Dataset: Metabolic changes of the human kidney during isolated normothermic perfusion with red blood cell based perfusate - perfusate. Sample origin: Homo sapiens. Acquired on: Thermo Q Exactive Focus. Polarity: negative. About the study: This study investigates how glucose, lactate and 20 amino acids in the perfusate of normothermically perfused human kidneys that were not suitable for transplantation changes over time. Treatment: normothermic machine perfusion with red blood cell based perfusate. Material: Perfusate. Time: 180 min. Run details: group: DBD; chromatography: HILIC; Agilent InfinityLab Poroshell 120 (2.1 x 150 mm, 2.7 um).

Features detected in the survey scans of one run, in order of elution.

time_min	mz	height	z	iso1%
13.71	78.958	2.4e5	-	-
13.71	174.893	2.2e5	-	-
13.71	125.900	3.8e4	-	-
13.71	187.097	3.0e4	-	-
13.73	174.899	6.1e4	-	-
13.78	125.900	3.8e4	-	-
13.79	175.019	2.4e5	-	-
13.79	174.908	4.4e4	-	-
13.80	78.958	2.3e5	-	-
13.80	85.029	5.7e4	-	-
13.80	174.906	4.1e4	-	-
13.81	76.970	5.2e4	-	-
13.81	272.924	1.2e5	-	-
13.81	638.005	6.9e4	1	19
13.82	445.033	4.2e4	-	-
13.83	78.958	2.3e5	-	-
13.83	96.977	5.8e4	-	-
13.83	193.026	4.9e4	-	-
13.84	119.070	4.7e4	-	-
13.84	78.958	2.4e5	-	-
13.85	91.031	5.6e4	-	-
13.86	76.979	3.8e4	-	-
13.86	156.894	3.5e4	-	-
13.87	125.900	4.9e4	-	-
13.87	96.977	6.7e4	-	-
13.88	191.055	3.2e4	-	-
13.90	96.986	3.0e4	-	-
13.90	201.412	3.0e4	-	-
13.90	174.893	2.2e5	-	-
13.90	200.953	1.1e5	-	-
13.91	196.914	4.9e4	-	-
13.91	193.026	3.9e4	-	-
13.91	125.900	4.6e4	-	-
13.93	78.958	2.5e5	-	-
13.94	175.017	2.3e5	-	-
13.95	96.977	7.0e4	-	-
13.95	76.970	5.7e4	-	-
13.96	91.031	4.9e4	-	-
13.97	193.026	5.0e4	-	-
13.98	159.077	3.1e4	-	-
13.98	125.900	4.1e4	-	-
13.99	111.008	5.4e4	-	-
14.00	78.958	2.4e5	-	-
14.01	125.900	3.4e4	-	-
14.02	91.031	5.6e4	-	-
14.02	119.000	4.9e4	-	-
14.03	175.022	3.7e4	-	-
14.04	270.003	3.5e4	-	-
14.06	175.005	4.9e4	-	-
14.07	90.028	9.2e4	-	-
14.07	174.907	4.8e4	-	-
14.07	78.958	2.3e5	-	-
14.07	119.070	4.9e4	-	-
14.08	78.958	2.1e5	-	-
14.08	125.900	4.7e4	-	-
14.09	174.893	2.0e5	-	-
14.09	175.017	1.9e5	-	-
14.11	91.031	5.1e4	-	-
14.13	78.958	2.1e5	-	-
14.13	118.999	4.6e4	-	-
14.14	76.970	6.0e4	-	-
14.15	174.892	1.7e5	-	-
14.15	124.040	6.7e4	-	-
14.15	119.069	4.8e4	-	-
14.16	91.031	5.5e4	-	-
14.17	174.895	2.1e5	-	-
14.17	78.959	1.4e5	-	-
14.17	193.026	4.2e4	-	-
14.18	115.007	2.6e5	-	-
14.18	119.001	4.9e4	-	-
14.19	78.958	2.2e5	-	-
14.19	175.018	2.2e5	-	-
14.19	88.040	5.1e4	-	-
14.21	174.893	2.2e5	-	-
14.21	88.988	1.7e5	-	-
14.22	175.020	1.7e5	-	-
14.24	175.017	2.1e5	-	-
14.25	174.893	1.7e5	-	-
14.25	76.970	6.1e4	-	-
14.25	161.108	3.2e4	-	-
14.26	76.979	3.0e4	-	-
14.26	78.958	2.1e5	-	-
14.26	119.070	3.8e4	-	-
14.27	175.005	4.3e4	-	-
14.29	175.015	6.7e4	-	-
14.29	125.900	4.4e4	-	-
14.29	174.906	4.2e4	-	-
14.29	175.020	1.7e5	-	-
14.29	96.977	8.3e4	-	-
14.30	76.970	6.4e4	-	-
14.31	115.007	2.3e5	-	-
14.31	174.894	2.1e5	-	-
14.31	119.000	4.7e4	-	-
14.34	78.958	2.2e5	-	-
14.37	119.070	4.3e4	-	-
14.38	175.005	3.9e4	-	-
14.38	76.970	6.2e4	-	-
14.39	175.018	2.1e5	-	-
14.41	174.895	2.0e5	-	-
14.41	91.031	5.5e4	-	-
14.42	175.016	1.6e5	-	-
14.42	78.958	1.9e5	-	-
14.45	125.900	4.3e4	-	-
14.46	175.018	2.1e5	-	-
14.46	96.977	6.9e4	-	-
14.47	185.154	3.3e4	-	-
14.47	78.958	2.1e5	-	-
14.47	111.008	5.1e4	-	-
14.47	76.979	3.0e4	-	-
14.48	174.012	6.1e4	-	-
14.48	125.900	3.7e4	-	-
14.49	156.894	3.2e4	-	-
14.49	176.935	3.2e4	-	-
14.50	125.900	3.9e4	-	-
14.52	174.896	2.0e5	-	-
14.52	85.029	4.9e4	-	-
14.52	119.001	4.7e4	-	-
14.52	91.031	5.9e4	-	-
14.53	111.000	5.5e4	-	-
14.53	174.907	3.7e4	-	-
14.54	175.006	3.3e4	-	-
14.55	76.970	6.9e4	-	-
14.56	115.007	2.5e5	-	-
14.56	174.899	6.7e4	-	-
14.57	175.020	1.8e5	-	-
14.57	175.004	3.0e4	-	-
14.58	78.958	1.8e5	-	-
14.58	125.900	3.7e4	-	-
14.58	199.957	3.0e4	-	-
14.63	119.069	5.1e4	-	-
14.65	78.958	2.2e5	-	-
14.65	91.031	5.5e4	-	-
14.65	85.029	5.2e4	-	-
14.65	76.979	3.2e4	-	-
14.65	145.050	3.0e4	-	-
14.66	76.970	6.1e4	-	-
14.67	156.894	3.2e4	-	-
14.69	174.893	1.8e5	-	-
14.72	78.958	2.1e5	-	-
14.72	88.988	1.6e5	-	-
14.72	96.977	8.3e4	-	-
14.73	76.970	6.4e4	-	-
14.75	174.895	2.0e5	-	-
14.75	159.077	2.9e4	-	-
14.78	174.893	1.6e5	-	-
14.79	187.097	3.2e4	-	-
14.80	175.006	3.6e4	-	-
14.82	193.026	4.0e4	-	-
14.83	78.958	2.0e5	-	-
14.83	125.900	4.1e4	-	-
14.84	119.070	5.3e4	-	-
14.84	159.077	2.9e4	-	-
14.85	96.977	7.4e4	-	-
14.85	76.970	5.8e4	-	-
14.88	111.009	6.0e4	-	-
14.89	115.007	2.1e5	1	5
14.92	91.031	5.7e4	-	-
14.92	175.019	2.0e5	-	-
14.92	111.000	4.5e4	-	-
14.94	174.893	1.8e5	-	-
14.95	175.016	1.1e5	-	-
14.95	96.977	8.3e4	-	-
14.95	174.895	2.0e5	-	-
14.96	118.999	4.7e4	-	-
14.97	78.958	1.8e5	-	-
15.00	78.959	1.7e5	-	-
15.00	125.900	4.6e4	-	-
15.01	91.031	6.0e4	-	-
15.01	125.900	3.4e4	-	-
15.03	119.070	5.0e4	-	-
15.04	76.970	5.6e4	-	-
15.04	119.000	5.1e4	-	-
15.05	196.903	2.9e4	-	-
15.06	111.000	4.4e4	-	-
15.07	175.020	1.6e5	-	-
15.07	76.970	5.9e4	-	-
15.07	174.907	3.8e4	-	-
15.10	174.893	1.7e5	-	-
15.10	84.009	5.1e4	-	-
15.10	78.958	1.8e5	-	-
15.10	96.977	8.4e4	-	-
15.11	174.899	5.3e4	-	-
15.11	358.905	4.9e4	-	-
15.11	76.970	6.9e4	-	-
15.11	550.829	3.0e4	-	-
15.15	193.026	4.0e4	-	-
15.16	175.019	1.9e5	-	-
15.16	119.070	4.8e4	-	-
15.17	91.031	5.5e4	-	-
15.17	193.026	3.6e4	-	-
15.18	78.958	1.8e5	-	-
15.19	136.991	5.8e4	-	-
15.19	76.970	6.5e4	-	-
15.22	84.009	3.8e4	-	-
15.22	196.903	2.9e4	-	-
15.22	78.958	1.8e5	-	-
15.24	159.077	3.3e4	-	-
15.25	115.007	2.4e5	-	-
15.26	193.026	3.6e4	-	-
15.26	76.979	2.9e4	-	-
15.28	80.974	1.3e5	-	-
15.28	91.031	5.2e4	-	-
15.31	136.991	5.9e4	-	-
15.32	78.958	1.8e5	-	-
15.32	119.069	5.4e4	-	-
15.37	193.026	4.5e4	-	-
15.37	272.887	1.3e5	-	-
15.38	76.970	5.7e4	-	-
15.38	78.958	1.7e5	-	-
15.40	91.031	5.7e4	-	-
15.40	119.070	4.4e4	-	-
15.40	159.077	3.2e4	-	-
15.41	78.958	1.8e5	-	-
15.41	103.003	5.4e4	-	-
15.42	76.970	5.2e4	-	-
15.44	78.959	1.3e5	-	-
15.44	88.988	1.5e5	-	-
15.44	125.900	4.5e4	-	-
15.44	196.903	3.2e4	-	-
15.47	85.029	5.1e4	-	-
15.47	175.005	3.2e4	-	-
15.48	119.070	4.9e4	-	-
15.49	159.077	3.0e4	-	-
15.52	174.893	1.6e5	-	-
15.52	196.903	3.4e4	-	-
15.53	78.958	1.6e5	-	-
15.53	175.018	1.8e5	-	-
15.55	196.903	3.7e4	-	-
15.55	88.040	8.2e4	-	-
15.55	91.050	3.4e4	-	-
15.56	76.970	6.4e4	-	-
15.56	78.958	1.7e5	-	-
15.57	174.893	1.6e5	-	-
15.59	125.900	3.8e4	-	-
15.60	76.970	5.7e4	-	-
15.60	159.077	3.1e4	-	-
15.61	78.959	1.1e5	-	-
15.62	175.020	1.5e5	-	-
15.63	174.908	3.3e4	-	-
15.65	78.958	1.7e5	-	-
15.66	78.958	1.1e5	-	-
15.68	140.986	7.2e4	-	-
15.71	78.958	1.5e5	-	-
15.73	174.899	5.0e4	-	-
15.73	125.900	3.6e4	-	-
15.74	88.988	1.4e5	-	-
15.75	119.070	5.1e4	-	-
15.76	175.019	1.6e5	-	-
15.76	175.005	3.2e4	-	-
15.79	78.958	1.7e5	-	-
15.79	196.903	4.0e4	-	-
15.80	78.958	1.8e5	-	-
15.82	174.899	3.8e4	-	-
15.83	115.007	2.1e5	-	-
15.83	174.893	1.5e5	-	-
15.84	125.900	3.5e4	-	-
15.87	91.031	5.4e4	-	-
15.87	78.958	1.6e5	-	-
15.87	101.024	1.3e5	-	-
15.88	175.017	1.6e5	-	-
15.88	119.069	5.2e4	-	-
15.88	125.900	3.1e4	-	-
15.89	91.031	5.6e4	-	-
15.91	174.899	4.5e4	-	-
15.92	78.958	1.6e5	-	-
15.96	125.900	3.3e4	-	-
15.97	78.958	1.6e5	-	-
15.97	132.086	3.1e4	-	-
16.00	136.991	6.9e4	-	-
16.00	140.120	5.8e4	-	-
16.02	115.007	1.9e5	-	-
16.03	175.018	1.7e5	-	-
16.03	119.070	5.2e4	-	-
16.03	183.130	1.7e5	-	-
16.04	174.893	1.4e5	-	-
16.04	159.077	3.2e4	-	-
16.05	185.140	8.5e4	-	-
16.08	174.895	1.6e5	-	-
16.11	193.026	4.5e4	-	-
16.12	78.958	1.6e5	-	-
16.12	125.900	4.1e4	-	-
16.13	175.005	3.2e4	-	-
16.14	91.031	5.3e4	-	-
16.17	235.973	2.4e5	-	-
16.17	125.900	4.0e4	-	-
16.19	115.007	2.0e5	-	-
16.19	159.077	3.2e4	-	-
16.20	156.012	6.5e4	-	-
16.21	90.028	1.0e5	-	-
16.23	78.958	1.5e5	-	-
16.24	76.970	5.6e4	-	-
16.26	125.900	2.9e4	-	-
16.27	175.018	1.4e5	-	-
16.27	119.069	5.2e4	-	-
16.27	78.958	1.6e5	-	-
16.27	128.035	1.3e5	1	11
16.28	174.893	1.3e5	-	-
16.29	115.007	2.0e5	1	7
16.29	125.900	3.1e4	-	-
16.30	174.895	1.5e5	-	-
16.30	159.077	3.0e4	-	-
16.32	125.900	3.1e4	-	-
16.33	175.018	1.6e5	-	-
16.34	174.892	1.2e5	-	-
16.34	118.999	4.0e4	-	-
16.36	174.907	3.0e4	-	-
16.38	119.000	5.0e4	-	-
16.38	115.007	1.8e5	-	-
16.38	78.958	1.6e5	-	-
16.40	175.019	1.6e5	-	-
16.40	96.977	9.4e4	-	-
16.40	119.069	5.4e4	-	-
16.41	76.970	7.0e4	-	-
16.41	125.900	3.6e4	-	-
16.43	78.958	1.6e5	-	-
16.44	175.016	9.6e4	-	-
16.45	118.999	4.7e4	-	-
16.45	159.077	3.1e4	-	-
16.45	174.908	3.3e4	-	-
16.47	119.070	4.7e4	-	-
16.48	175.018	1.5e5	-	-
16.48	305.875	3.2e4	2	36
16.49	119.069	4.9e4	-	-
16.51	174.893	1.5e5	-	-
16.51	125.900	3.3e4	-	-
16.51	118.999	5.1e4	-	-
16.52	78.958	1.5e5	-	-
16.54	236.971	3.8e4	-	-
16.56	78.958	1.4e5	-	-
16.57	174.895	1.5e5	-	-
16.57	119.000	5.0e4	-	-
16.58	85.029	5.4e4	-	-
16.59	76.970	7.1e4	-	-
16.59	156.894	2.9e4	-	-
16.61	78.958	1.3e5	-	-
16.61	125.900	3.2e4	-	-
16.64	130.060	2.9e4	-	-
16.65	175.019	1.5e5	-	-
16.65	119.070	5.4e4	-	-
16.67	125.900	3.9e4	-	-
16.67	159.077	3.2e4	-	-
16.68	174.893	1.5e5	-	-
16.68	118.999	4.7e4	-	-
16.68	78.958	1.6e5	-	-
16.70	175.020	1.4e5	-	-
16.70	119.070	4.9e4	-	-
16.71	119.000	5.3e4	-	-
16.73	96.977	9.0e4	-	-
16.76	115.007	2.1e5	-	-
16.76	174.894	1.5e5	-	-
16.76	78.958	1.5e5	-	-
16.76	143.071	6.7e4	-	-
16.77	125.900	3.8e4	-	-
16.78	78.959	1.5e5	-	-
16.79	76.970	6.6e4	-	-
16.80	119.069	5.0e4	-	-
16.81	159.077	3.2e4	-	-
16.82	78.958	1.5e5	-	-
16.82	156.894	2.9e4	-	-
16.83	95.980	1.6e5	-	-
16.85	130.060	3.0e4	-	-
16.85	78.958	1.5e5	-	-
16.87	175.020	1.2e5	-	-
16.88	91.031	5.3e4	-	-
16.88	119.070	5.0e4	-	-
16.89	76.970	6.3e4	-	-
16.90	118.999	4.6e4	-	-
16.90	169.086	3.2e4	-	-
16.91	228.009	3.1e4	-	-
16.93	174.894	1.4e5	-	-
16.93	119.071	3.8e4	-	-
16.94	78.958	1.4e5	-	-
16.94	119.000	4.9e4	-	-
16.95	122.025	3.6e4	-	-
16.99	76.970	6.7e4	-	-
16.99	175.018	1.4e5	-	-
16.99	119.069	5.3e4	-	-
16.99	125.900	3.4e4	-	-
17.00	78.958	1.5e5	-	-
17.00	131.071	5.7e4	-	-
17.01	91.031	4.6e4	-	-
17.03	174.908	3.1e4	-	-
17.03	175.004	3.0e4	-	-
17.04	159.077	3.0e4	-	-
17.06	174.895	1.4e5	-	-
17.07	119.000	5.2e4	-	-
17.07	175.015	5.1e4	-	-
17.09	125.900	4.0e4	-	-
17.10	175.019	1.5e5	-	-
17.10	174.892	8.6e4	-	-
17.11	78.958	1.6e5	-	-
17.13	175.016	8.7e4	-	-
17.13	119.000	5.1e4	-	-
17.13	125.900	3.4e4	-	-
17.15	76.970	6.5e4	-	-
17.16	130.060	3.3e4	-	-
17.16	159.077	3.5e4	-	-
17.18	91.031	4.2e4	-	-
17.20	174.899	3.8e4	-	-
17.20	159.077	3.0e4	-	-
